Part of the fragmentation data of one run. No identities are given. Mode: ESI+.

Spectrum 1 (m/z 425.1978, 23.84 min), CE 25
375.424[341]
372.424[373]
286.045[331]
270.815[434]
220.934[751]
183.961[327]
173.992[354]
165.203[320]
121.942[341]
101.081[326]
90.978[562]
88.113[999]

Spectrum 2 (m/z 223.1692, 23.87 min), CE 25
223.169[878]
205.159[678]
200.243[480]
164.931[999]
131.085[524]
127.939[516]

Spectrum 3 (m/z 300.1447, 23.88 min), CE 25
300.145[999]
256.952[57]
256.023[60]
97.484[97]
87.499[51]
80.192[51]

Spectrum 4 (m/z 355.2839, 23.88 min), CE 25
355.284[999]
196.885[281]
168.185[302]
90.128[257]
81.070[321]

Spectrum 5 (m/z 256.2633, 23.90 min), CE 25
256.263[999]
248.875[70]

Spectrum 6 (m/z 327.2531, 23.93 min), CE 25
327.253[999]
226.775[340]
189.868[368]
127.869[342]
107.907[405]
95.086[508]
89.060[400]

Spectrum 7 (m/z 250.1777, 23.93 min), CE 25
250.178[999]
241.988[140]
223.978[81]
159.985[65]
158.849[57]

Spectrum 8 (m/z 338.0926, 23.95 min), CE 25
303.304[245]
97.102[333]
88.113[999]
83.086[204]

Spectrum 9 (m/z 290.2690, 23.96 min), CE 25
290.268[999]
242.247[99]
221.784[58]
90.977[91]

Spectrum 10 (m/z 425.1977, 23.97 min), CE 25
407.288[378]
400.880[280]
288.921[344]
220.935[439]
152.970[342]
135.847[316]
102.128[530]
90.977[410]
88.113[999]

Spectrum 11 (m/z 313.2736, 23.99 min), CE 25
313.272[999]
196.013[725]
174.127[726]
81.094[619]

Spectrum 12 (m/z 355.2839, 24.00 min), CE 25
355.283[999]
350.956[288]
334.888[273]
139.043[309]
113.050[264]

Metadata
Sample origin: Homo sapiens
Instrument: Thermo Q Exactive Orbitrap
Sample: blank or medium control
Strain: RCC4
Method: positive ion mode
Material: renal cancer cells
Extract: methanol-chloroform lipid extraction
Genotype: control shRNA (shNC)
Medium: DMEM with 10% fetal bovine serum
Dataset: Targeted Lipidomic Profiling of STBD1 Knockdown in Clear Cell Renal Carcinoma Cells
